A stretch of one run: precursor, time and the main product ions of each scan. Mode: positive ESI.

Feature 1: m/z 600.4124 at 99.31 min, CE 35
581.4658|10000 377.3293|3340
582.4930|3064 431.3315|2581
563.5439|2380 541.4320|1968
417.3412|1759 221.1149|1592
233.1298|1467 209.0347|1427
523.2953|1331 365.3680|1293
507.5782|1173 383.3832|1170
459.3251|1150 583.3598|1092
542.5629|1041 299.3277|984
378.3552|961 379.4514|934
391.4366|918 413.1887|915
499.4594|865 557.5345|851
249.1789|828 311.3024|825
261.1630|814 273.1793|812
375.3199|786 287.2117|717
418.3680|715 291.3080|714
399.3193|707 339.2446|694
237.2657|672 301.2423|620

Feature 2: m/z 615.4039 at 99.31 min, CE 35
598.4954|10000 430.3563|1619
599.6143|1459 558.4861|1317
429.4506|744 540.4853|489
221.1217|431 580.4931|399
299.3516|379 514.4883|371
364.3063|368 431.4976|364
524.3461|363 261.2358|362
247.1132|346 390.4507|316
446.3987|315 222.2046|314
285.1115|303 498.3776|300
286.3054|292 311.2545|287
262.2444|264 559.5693|258
378.3343|257 352.3832|242
209.1721|238 448.3846|238
522.3141|236 223.1936|234
300.3069|227 391.3982|220
556.4374|217 557.4203|217
298.3135|216 287.3040|215

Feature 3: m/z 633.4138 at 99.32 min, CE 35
616.6243|10000 493.5396|8408
615.6801|4417 575.6183|1194
590.8403|764 433.5294|682
576.6647|675 617.5080|649
536.7468|570 451.4957|525
588.3520|508 465.4142|459
587.6152|442 597.4238|421
405.3251|400 517.4557|392
598.5152|379 353.4169|365
589.5141|362 277.1240|351
321.3814|332 360.2279|287
446.2952|274 403.6573|272
529.8255|263 591.7325|253
548.3066|250 395.3979|249
574.5435|242 377.3312|238
602.3976|237 520.4454|229
541.2828|228 571.6384|222
279.2074|206 420.4988|204

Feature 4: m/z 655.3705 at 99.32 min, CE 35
597.4516|10000 598.5707|3477
549.4375|3081 563.4311|2042
539.3915|1057 550.2967|925
491.4354|846 637.4728|753
564.4806|573 505.4050|482
540.4266|390 638.4849|328
492.4495|291 457.4605|263
506.3903|164 623.3393|103

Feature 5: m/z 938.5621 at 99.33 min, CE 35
904.4456|10000 903.7703|1707
740.3857|887 886.0927|822
704.6639|329 739.3672|257
922.5601|247 921.5543|245
575.8389|196 722.5816|167
905.6926|154 557.9863|153
795.8920|150 887.0263|146
576.7110|141 895.3599|140
472.3850|139 865.4704|127
659.1860|124 781.3119|120
635.5577|104 502.9020|103
490.3644|101

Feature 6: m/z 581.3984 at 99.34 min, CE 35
563.4788|10000 564.4760|5278
413.4081|3040 539.3373|1606
395.4136|1469 523.4485|1423
414.4159|1332 505.3541|1125
247.3127|1096 524.5566|945
299.2502|916 221.1775|878
373.2542|786 209.2118|773
311.3008|754 481.5491|750
540.4144|729 269.3088|702
251.3001|701 396.4804|676
195.1798|610 463.4941|594
506.4055|585 261.3164|562
287.3112|553 498.5373|550
295.2542|540 363.4073|529
355.3145|521 339.3720|504
349.4003|503 479.3486|500
439.3785|482 365.2512|481
522.5449|478 487.4824|476

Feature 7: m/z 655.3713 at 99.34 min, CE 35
597.4685|10000 598.4774|3396
549.4561|2922 563.4182|1737
637.4663|1064 491.3811|840
550.4780|757 539.4017|721
505.4757|464 540.4973|437
564.4703|433 638.5616|303
492.4793|284 457.3421|279
399.3535|192 506.3614|178
580.6517|142 433.3314|107

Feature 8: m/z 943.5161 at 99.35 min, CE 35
779.5908|10000 615.5130|1388
511.3462|1198 455.3306|992
780.5308|271 907.4278|219
925.6274|105 924.5588|105

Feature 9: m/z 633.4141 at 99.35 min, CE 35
493.4851|10000 616.4815|9531
615.4684|4177 575.5063|1213
598.3986|652 576.4003|488
589.5579|485 389.4733|449
221.2275|423 445.6939|417
573.5975|399 481.4302|390
597.5123|388 433.2446|385
461.5017|381 451.4180|381
588.4122|370 617.4217|369
592.9139|359 352.3493|335
587.5256|318 357.3287|312
333.3937|309 334.2953|301
483.3555|298 559.4788|285
407.4250|285 261.2944|261
536.5516|258 299.2607|244
436.3636|238 263.1844|236
599.4176|232 541.3461|230
297.0595|220 517.4511|218

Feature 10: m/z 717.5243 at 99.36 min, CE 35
699.4056|10000 493.4274|7490
465.3073|1532 671.5924|1412
577.4659|1254 559.4514|1075
519.3659|1019 673.6580|973
545.5714|955 617.3411|944
700.9686|917 583.8085|901
541.6507|853 669.6525|820
587.3392|754 685.3885|729
373.3212|704 670.7764|698
544.6859|694 569.6765|634
603.2974|622 462.0861|612
681.8300|597 359.2815|584
319.3899|526 678.7703|517
555.1663|507 468.3959|505
487.5743|503 583.1560|488
503.3937|484 496.4966|477
448.3680|470 567.5699|454
434.3071|445 674.5075|444

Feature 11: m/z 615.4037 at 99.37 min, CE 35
597.4308|10000 429.3126|1899
557.4777|1494 261.1801|605
377.2983|522 221.1765|507
389.3453|469 363.3959|466
447.3615|448 523.3871|448
445.4224|443 285.2959|432
539.5464|428 497.4928|392
579.4866|389 509.3398|365
287.2264|364 311.3638|358
513.3578|346 273.1788|337
351.4089|335 233.1466|326
375.4126|271 371.4129|266
181.1700|246 275.2444|245
443.3304|242 237.2226|236
387.3746|235 223.1809|227
323.2038|227 195.1690|216
298.7392|205 364.3311|204
441.3610|203 521.3856|202

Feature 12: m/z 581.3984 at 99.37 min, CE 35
563.4161|10000 413.3585|3384
523.3926|2395 395.4456|1552
311.2261|1392 481.5269|1304
505.4494|1128 539.5623|966
299.3439|881 209.2018|671
487.3998|632 269.1976|622
373.3496|616 411.3011|563
439.3825|559 497.5174|552
317.2810|549 521.4752|544
363.3441|512 307.1790|501
247.1894|496 195.1184|495
261.2952|495 275.3137|477
265.2718|472 353.3367|465
427.3254|451 463.5336|448
407.2238|437 221.2090|433
335.3860|427 287.2190|422
489.5391|414 355.3513|412
475.3772|412 315.3635|410

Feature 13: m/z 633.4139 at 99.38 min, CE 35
615.4782|10000 614.6461|8750
574.3726|2942 433.4351|1930
575.5847|1818 293.3130|1711
572.6696|1580 587.4052|1521
221.1455|1508 424.9528|1284
422.4692|1168 443.1921|1149
447.4608|1097 540.2524|1047
403.4720|1034 481.3600|992
421.0287|900 399.1467|895
597.4376|873 417.4082|840
577.3151|805 393.1899|721
571.3992|704 406.4580|693
495.3860|673 277.0882|660
407.4708|626 543.9818|621
307.2852|601 349.0480|599
367.3677|597 369.3368|597
499.2847|594 233.2250|591
461.3542|582 285.2384|572

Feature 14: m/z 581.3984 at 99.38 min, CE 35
563.4737|10000 564.4764|5859
413.3105|3218 414.2568|1532
523.5496|1495 395.3619|1411
311.2834|1241 481.3787|1188
299.2136|1088 247.1610|978
539.4871|969 505.5030|966
363.2728|884 482.5335|844
269.1914|832 313.3175|820
335.0939|814 273.2462|805
396.3493|770 275.3131|751
506.3842|721 209.2181|697
524.5203|692 355.4120|625
287.1818|589 195.1205|588
479.4592|571 235.2594|567
197.1421|562 373.3808|549
522.8796|540 463.3069|536
441.3841|534 439.3947|510
411.2922|500 301.3604|497

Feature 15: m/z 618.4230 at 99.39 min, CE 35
599.4757|10000 559.5513|2722
600.5135|1421 525.2963|963
431.4683|831 541.3697|604
430.4827|454 445.5198|453
365.3270|397 558.3935|377
581.5350|363 249.2565|359
337.2706|357 515.5084|356
377.2750|350 289.3210|338
560.5235|318 499.3864|314
447.4138|307 497.4931|294
501.5154|292 210.1785|286
311.3019|285 333.2320|277
471.6783|269 300.2532|267
221.1553|265 286.2634|260
352.3001|250 498.4005|249
262.2403|247 461.4348|245
301.1985|241 432.4607|240
348.7482|239 227.2120|238

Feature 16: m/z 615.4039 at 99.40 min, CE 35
597.4534|10000 429.3148|1991
557.5477|1683 261.2161|561
447.3362|532 299.3558|491
579.4540|434 377.2628|381
363.2507|380 351.3944|377
285.2200|367 513.4592|360
509.3484|359 287.2384|353
221.1289|352 523.4644|345
389.4176|344 445.4587|340
275.1249|337 497.4697|335
364.3449|307 353.3495|298
491.4468|293 209.1503|286
521.4223|284 539.3857|273
297.3195|255 311.3273|236
443.2803|229 417.3649|228
273.2615|223 441.2872|217
237.2135|216 399.3885|210
249.0332|208 233.1695|208

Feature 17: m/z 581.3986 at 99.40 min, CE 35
563.4175|10000 413.3298|2930
523.5059|1771 395.2962|1346
481.5152|947 311.2797|886
247.1811|861 269.1404|843
539.5919|794 373.3991|792
505.4753|721 195.0888|651
545.5745|635 363.1890|621
299.2509|578 275.1917|567
209.1003|548 335.3155|488
439.4527|483 411.4489|482
197.1155|470 235.2861|466
223.2231|461 221.0916|439
273.2351|433 423.3846|423
301.2601|418 357.2000|413
307.2702|400 181.0370|398
463.4415|396 487.5440|391
461.4382|384 479.4489|381
313.2815|373 427.4430|368

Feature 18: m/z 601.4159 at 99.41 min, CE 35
582.5043|10000 583.4235|3730
378.3448|2401 564.5085|1831
542.4555|1823 432.3916|1523
418.3659|1267 377.3225|1089
500.4932|1050 460.3553|948
431.4501|781 558.6418|760
543.5146|728 366.3380|723
233.0919|713 365.3745|706
379.3552|640 524.5128|619
300.2498|606 414.3946|594
248.1141|571 508.5236|571
221.1172|563 380.3494|520
541.5222|518 356.2526|498
364.2464|493 373.4099|482
235.1414|469 276.3237|466
396.2534|460 464.3235|435
345.1177|426 558.0012|424
565.4541|415 209.1435|412

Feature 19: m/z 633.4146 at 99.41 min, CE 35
614.4439|10000 615.4548|7896
433.3311|2607 575.2740|2510
587.6545|1676 333.1083|1360
589.7989|1265 557.3571|1197
482.8774|1051 573.0223|958
597.3132|888 574.4426|859
545.4160|821 505.4742|774
504.4399|763 601.3159|709
517.3278|690 347.3511|667
559.6719|615 503.5068|569
599.4012|565 576.6600|554
341.4213|546 365.3030|546
502.6917|543 476.9977|539
445.3116|534 199.0808|525
590.6254|520 237.1220|505
582.7883|503 317.7876|483
376.3505|472 279.3306|468
465.4906|465 359.2552|458

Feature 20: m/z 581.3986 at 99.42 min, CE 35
563.4549|10000 564.4640|5273
413.3712|3352 523.4059|1875
481.4129|1624 505.4365|1444
414.4182|1294 395.4059|1278
311.2777|1216 299.2574|1195
539.4328|1129 269.2987|1085
479.4673|804 313.3456|797
247.1729|770 540.5377|765
373.3805|757 524.5090|739
335.3445|695 339.3626|677
195.1646|663 364.2682|649
287.3491|644 317.3333|634
506.4588|626 307.2952|623
251.2162|606 482.4463|600
396.4101|566 521.4424|560
221.2137|560 441.4014|558
463.3979|555 545.4913|551
261.2318|545 312.1959|525

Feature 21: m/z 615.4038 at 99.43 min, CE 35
597.4475|10000 429.3463|2085
557.5385|1359 596.8235|695
377.3587|624 261.2812|558
221.2554|523 247.2370|475
539.4258|458 523.4449|447
389.3497|443 285.2234|424
447.3984|403 299.1722|401
363.3851|398 497.5626|396
445.4258|380 223.1952|338
323.2724|334 509.3303|334
329.3857|333 233.1121|332
351.2537|309 275.1962|299
311.3115|284 371.3433|282
364.3301|277 579.5453|277
513.5163|266 353.4105|266
391.2346|252 297.2432|245
375.1062|243 555.3080|241
181.0794|240 209.1669|236

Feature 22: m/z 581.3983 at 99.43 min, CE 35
563.4329|10000 413.3865|3301
395.4394|1047 523.6011|1024
481.4187|1014 269.2426|815
539.4985|808 311.3306|754
209.0770|717 505.4239|674
299.3190|671 427.3553|666
247.1619|663 355.3210|648
317.1951|634 373.2609|510
463.4697|482 363.2951|479
335.3261|467 315.3872|464
285.3127|459 545.5068|453
522.9962|451 251.3141|445
261.2630|445 275.3385|438
525.4831|433 237.2133|429
479.4300|425 357.2936|424
195.1757|415 233.1519|399
301.2118|394 425.1247|391
221.1416|390 497.4648|383

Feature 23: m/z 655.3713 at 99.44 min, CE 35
597.4286|10000 549.4692|2644
563.5305|2214 491.4000|1202
539.4798|1138 637.6365|819
636.9592|716 505.3989|489
457.4863|301 579.4423|221
433.3399|129 399.2050|126
562.8611|108

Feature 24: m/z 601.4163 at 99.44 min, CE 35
582.5060|10000 583.4338|2983
542.4924|2532 564.4784|2377
378.3674|2155 432.4582|1848
418.3380|1288 558.6071|1270
415.4849|869 365.2934|861
460.3965|806 524.4673|800
414.4373|765 377.2736|764
233.2379|755 366.4124|740
379.4103|739 508.4477|720
380.4413|710 221.1952|676
209.2097|643 300.2628|637
392.3994|623 431.4746|618
247.1476|587 312.2604|580
261.2245|538 543.5057|504
391.3441|490 287.2545|486
384.3010|482 263.2218|460
210.0945|454 501.3609|449
363.3564|442 500.4125|441

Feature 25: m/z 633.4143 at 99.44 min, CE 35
614.5775|10000 615.5851|8086
373.1064|1586 596.3907|1497
586.6195|1172 545.3220|1000
587.5375|984 221.1786|968
533.4805|957 582.9675|860
573.1113|797 474.2051|760
519.3790|727 604.8781|727
491.4677|645 575.4820|644
447.2322|627 601.4438|624
419.3821|587 278.2130|565
541.3145|564 451.3195|537
507.4859|518 331.3260|518
518.4996|514 407.3749|496
579.4115|485 285.3155|479
531.1913|465 547.5623|452
517.2657|445 363.1521|436
529.2410|429 416.0453|420
463.2951|416 211.0191|397

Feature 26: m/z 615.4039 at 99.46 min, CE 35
597.4175|10000 598.4647|3269
429.3889|2336 557.4833|1541
247.1546|677 389.3918|651
261.1800|641 430.4711|594
377.4363|548 447.4332|500
287.3222|488 558.5307|468
299.3037|465 364.3890|411
285.2546|385 233.1729|376
273.1938|370 579.5235|356
539.4665|355 523.5250|349
311.1577|348 497.4258|345
323.1704|339 275.3225|335
221.2183|335 351.3041|331
363.3150|331 378.4277|318
445.4947|318 387.4523|280
513.5336|268 329.3243|265
209.1483|262 353.3779|261
180.9971|255 509.3151|249

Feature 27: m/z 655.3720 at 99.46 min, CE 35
597.4560|10000 549.3906|2573
563.4895|1831 637.5880|911
491.4606|907 539.5141|903
636.8211|676 505.3680|602
399.3236|315 457.4732|207
579.4331|160 433.3250|140
351.2595|107

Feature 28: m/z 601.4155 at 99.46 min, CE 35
582.5351|10000 583.4318|3367
542.4615|2793 378.2708|1947
432.3898|1895 564.4677|1753
377.4031|1471 558.5394|1355
365.4101|995 418.4462|988
524.4928|856 392.2767|707
543.4370|696 233.1539|695
460.4027|662 235.2794|618
380.3557|601 247.3052|594
300.2355|579 508.5001|565
379.2780|544 223.0698|535
286.1854|527 221.1008|492
488.5070|484 384.3240|479
274.1743|476 373.6775|475
500.5511|467 431.4038|455
482.5147|454 249.1459|451
565.6715|451 303.3585|448
350.2845|447 261.2774|447

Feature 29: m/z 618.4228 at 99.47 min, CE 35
599.5076|10000 600.5018|2703
559.7407|1558 431.4003|1362
581.3571|955 525.1490|820
430.3071|801 558.9518|735
221.1626|585 249.1729|550
557.4752|507 515.4616|466
391.3678|456 445.8337|450
517.4815|422 195.0957|417
449.4638|413 560.5627|394
264.2320|384 223.2677|378
499.5021|367 501.4293|363
279.2760|352 443.2498|351
455.3772|334 300.1910|331
364.9976|330 378.3713|327
373.4303|324 597.5206|323
545.3399|313 447.4905|310
209.1959|309 572.5458|303
375.1819|303 327.3538|302

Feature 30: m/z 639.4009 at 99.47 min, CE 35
621.5820|10000 581.4358|9888
563.4470|3811 547.5389|2002
533.4682|1226 515.5215|1121
620.8781|735 603.4879|574
457.4349|511 475.4123|486
489.4342|428 529.4598|392
389.4191|385 523.4288|323
611.5058|316 471.3730|292
406.8019|276 497.4069|217
371.3812|194 607.3677|180
579.5357|168 441.3897|165
532.8397|140 425.2725|120
597.3065|120 545.6370|118

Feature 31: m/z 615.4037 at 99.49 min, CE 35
597.4702|10000 598.5143|3599
429.4281|1924 557.4614|1692
558.5552|1046 389.3703|703
523.4798|694 261.2387|647
377.3835|606 364.3240|500
221.2277|498 223.1640|497
233.0618|486 430.4641|481
447.2332|478 247.2081|470
311.3011|469 299.3178|451
445.4493|432 363.4230|416
195.0776|406 387.3196|406
497.4444|398 509.4800|379
353.2919|377 539.5913|350
555.4437|349 287.2484|327
579.5080|316 259.2417|315
325.3694|312 337.1465|301
209.0267|297 285.2493|296
289.2662|296 351.3165|295

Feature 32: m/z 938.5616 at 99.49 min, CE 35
903.4923|10000 902.7820|1649
919.6206|861 739.4547|763
721.4339|703 885.4459|626
920.6126|484 557.3080|475
575.6830|392 703.4466|356
471.4180|351 611.5226|328
921.3794|320 863.5625|290
637.0747|285 867.5635|253
545.2479|251 823.6830|236
891.9692|228 835.6933|227
783.7209|225 788.0309|225
675.6673|217 765.4614|215
893.1006|207 914.8570|199
483.0665|198 699.5208|195
453.1979|188 839.6230|185
679.4219|183 877.5263|181
659.4243|173 581.4651|170
599.4609|162 797.4098|162

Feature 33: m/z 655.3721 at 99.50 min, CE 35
597.4456|10000 549.4328|2507
563.4251|1896 539.4536|1251
491.3905|1207 637.5748|972
636.5430|667 505.4775|593
457.2119|376 399.4042|247
433.4737|201 579.4276|168
443.4779|123

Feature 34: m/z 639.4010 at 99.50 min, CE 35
581.4554|10000 621.4835|9976
563.4505|4404 547.4442|2426
533.4675|1494 603.5538|918
515.5071|836 457.4064|784
475.4191|667 389.3526|620
611.5955|522 489.4763|489
529.5626|446 441.3364|408
471.4501|265 523.6164|264
597.4172|262 407.2088|202
371.4114|174 579.6161|152
387.3835|148 425.3235|135
596.3353|122 369.1588|112
545.4043|107

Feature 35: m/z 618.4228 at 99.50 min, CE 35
599.4931|10000 559.5224|2917
600.4564|2130 557.6306|1008
391.3411|880 449.4661|696
581.4984|690 431.2880|660
558.8519|509 430.3013|475
582.6025|467 560.6762|405
262.2061|384 393.3339|369
408.6580|342 573.3504|342
208.7585|325 323.9988|318
456.4447|313 525.6611|303
447.5352|293 518.6036|290
277.1504|276 299.2785|273
471.7858|269 445.4357|260
515.3493|235 314.3236|228
344.2439|227 412.4007|226
261.2726|222 563.6186|209
279.1335|209 222.2211|208
273.2489|203 377.7656|203

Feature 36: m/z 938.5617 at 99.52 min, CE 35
903.4864|10000 739.5669|1090
919.9865|822 575.5240|781
885.4666|742 721.5088|567
471.4641|497 557.5070|383
659.2551|364 635.4069|285
628.4665|285 763.8238|280
890.1079|252 703.6981|245
480.5472|244 862.9196|241
921.9703|215 671.1205|214
417.1057|210 849.6610|210
683.4734|206 901.4296|193
864.2950|193 453.3044|189
596.7513|187 697.6664|184
694.3905|184 607.5316|174
489.2239|170 893.9931|169
869.5806|153 324.3929|146
882.5655|145 562.8999|140
641.1310|135 761.3472|135

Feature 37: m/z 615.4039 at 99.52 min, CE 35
597.5076|10000 598.5208|3811
429.3886|2189 557.3808|1709
377.3971|691 558.5552|668
389.4551|664 261.2191|648
247.2604|646 539.4812|640
430.4175|613 299.2905|603
447.2635|598 287.3241|569
221.1923|566 311.2442|496
285.3043|460 445.3159|452
363.3625|431 523.3857|403
275.1747|375 579.3572|373
509.3716|358 473.1674|345
387.3536|324 555.5422|322
209.1782|316 237.2103|308
329.4017|307 496.9677|286
351.3562|275 233.1520|274
491.3870|262 455.4019|247
353.3228|246 391.4788|239

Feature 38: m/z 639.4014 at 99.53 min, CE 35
621.4937|10000 581.4727|8794
563.5181|4326 547.4451|2062
533.3491|1331 457.4607|857
515.5107|847 580.8638|712
603.5213|638 406.8539|579
475.3303|543 389.2864|535
489.4268|486 529.4710|406
597.2590|385 371.3554|320
611.5653|289 471.4144|209
523.4360|183 607.3796|144
441.4709|140 567.1855|126
431.1761|121 351.3356|115
497.2878|115 511.4650|111
481.4188|111

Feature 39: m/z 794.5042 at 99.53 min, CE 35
776.7327|10000 758.6037|4756
565.3167|4072 613.5079|3618
748.2866|3320 737.6016|3267
654.6932|2416 537.1756|2260
730.5569|2188 479.4721|2118
734.4249|2083 323.3765|2075
764.0583|2020 575.1201|1960
702.6210|1664 450.1538|1578
763.3082|1372 639.8386|1277
564.5649|1232 495.5795|1197
740.7552|1186 498.4595|1165
751.6483|1162 622.7053|1133
707.5228|1132 368.9089|1104
396.4722|1073 402.8404|1056
538.4708|1056 690.5289|1043
535.3701|956 513.7846|870
349.1965|842 303.1986|839
645.6807|813 483.8137|790

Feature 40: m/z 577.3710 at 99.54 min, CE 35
407.4504|10000 558.5038|9663
559.6218|8350 389.4113|7202
489.4919|1947 308.2014|1675
531.4709|1548 517.4605|1467
325.0942|1382 326.1705|1326
424.7825|1292 234.0039|1267
281.1433|1251 419.3346|1232
518.3945|1159 519.4586|1151
439.3275|1132 344.1165|1126
503.4912|1086 516.6195|1063
546.3427|835 393.3596|815
499.2827|788 193.1732|782
215.1437|773 425.4533|747
485.3425|729 251.2905|721
437.0644|715 216.1851|712
323.3435|664 541.4263|636
544.2110|622 413.1146|619
244.9400|616 374.2610|605

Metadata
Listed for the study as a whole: Petroselinum crispum, blank sample
Instrument: LTQ-FT (Thermo Fisher Scientific)
This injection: treatment: cultivation shelf grown; organism: Petroselinum crispum; tissue: shoot; cultivar: Paramount
Data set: LC-MS analysis of parsley
Accession: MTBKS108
